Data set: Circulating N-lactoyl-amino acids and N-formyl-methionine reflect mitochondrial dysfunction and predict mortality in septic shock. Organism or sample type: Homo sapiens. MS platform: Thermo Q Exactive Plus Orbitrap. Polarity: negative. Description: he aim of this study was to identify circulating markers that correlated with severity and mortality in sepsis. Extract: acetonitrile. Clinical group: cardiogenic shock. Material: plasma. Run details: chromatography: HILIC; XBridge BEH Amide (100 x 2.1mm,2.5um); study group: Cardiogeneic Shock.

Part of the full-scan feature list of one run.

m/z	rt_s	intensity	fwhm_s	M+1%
530.992	418	3.4e4	24	-
503.162	418	3.0e4	9	-
136.040	418	3.0e4	334	-
103.921	418	2.8e4	11	-
747.005	418	2.6e4	13	-
537.010	418	2.6e4	52	-
174.013	418	2.5e4	18	-
84.009	418	2.5e4	71	-
296.038	419	3.1e5	11	9
147.030	419	2.5e5	59	6
165.041	419	1.3e5	71	-
343.978	419	1.0e5	8	-
342.998	419	6.6e4	21	-
731.032	419	3.9e4	15	-
277.042	419	2.6e4	51	-
299.156	419	2.5e4	11	-
357.029	420	2.6e5	28	-
273.891	420	3.5e4	26	-
82.954	420	2.8e4	72	-
465.990	420	2.6e4	24	-
146.046	422	1.9e5	27	-
195.051	422	1.7e5	86	-
163.025	422	1.1e5	109	-
128.035	422	9.2e4	378	-
152.047	422	3.7e4	45	-
282.949	422	2.7e4	65	-
313.172	423	7.1e4	11	-
455.007	423	6.5e4	43	-
200.945	423	5.9e4	73	-
315.057	423	3.1e4	19	-
227.202	423	2.9e4	250	-
149.046	423	2.7e4	51	-
307.152	424	1.5e5	11	15
179.056	424	1.3e5	92	-
120.012	425	8.0e4	18	-
168.078	427	5.4e4	37	-
143.035	427	3.8e4	159	-
127.051	427	3.6e4	105	-
242.985	427	2.6e4	199	-
260.999	428	7.7e4	46	-
119.976	428	5.5e4	20	-
118.051	428	4.7e4	91	-
122.976	428	4.1e4	30	-
166.994	428	3.5e4	153	-
104.036	431	8.2e4	88	-
145.062	432	3.2e5	83	6
131.035	432	6.7e4	431	-
131.046	432	6.6e4	54	-
202.120	432	3.5e4	14	-
288.950	432	2.5e4	35	-
107.046	433	1.2e5	53	-
185.076	433	3.9e4	88	-
191.056	433	2.8e4	114	-
255.881	433	2.5e4	66	-
204.913	435	3.2e4	67	-
141.072	435	2.8e4	17	-
91.030	436	1.8e5	8	-
281.108	436	9.3e4	55	-
215.033	436	7.9e4	77	-
114.980	436	6.4e4	266	-
196.984	436	5.5e4	241	-
116.960	436	3.7e4	122	-
242.052	436	2.9e4	39	-
182.032	437	3.8e5	108	-
100.986	437	2.6e5	262	-
158.970	437	2.8e4	82	-
180.952	439	3.2e4	73	-
167.021	441	2.8e5	100	5
220.887	442	3.0e4	81	-
368.920	442	2.8e4	64	-
204.971	444	1.8e5	72	-
286.917	444	2.5e4	60	-
182.013	445	2.8e4	134	-
246.981	446	3.0e5	73	-
368.976	446	5.2e4	57	-
466.954	446	2.6e4	54	-
223.020	448	1.8e5	465	-
286.974	448	1.1e5	63	-
344.959	448	7.9e4	68	-
360.990	448	4.0e4	67	-
352.946	448	3.6e4	62	-
164.978	448	3.3e4	73	-
263.097	448	3.3e4	77	-
220.945	449	1.1e5	81	-
182.989	449	5.8e4	121	-
426.961	449	3.9e4	64	-
434.949	449	2.5e4	64	-
139.026	450	4.8e4	107	-
270.943	450	4.1e4	67	-
221.053	452	4.6e4	69	-
328.985	456	1.3e5	68	-
201.136	456	1.2e5	12	-
410.988	457	6.5e4	64	-
450.979	457	2.7e4	53	-
384.951	458	3.9e4	62	-
91.030	460	1.8e5	65	-
263.013	460	1.6e5	73	8
144.976	460	4.5e4	127	-
146.966	461	1.2e5	78	-
183.016	461	9.0e4	107	-
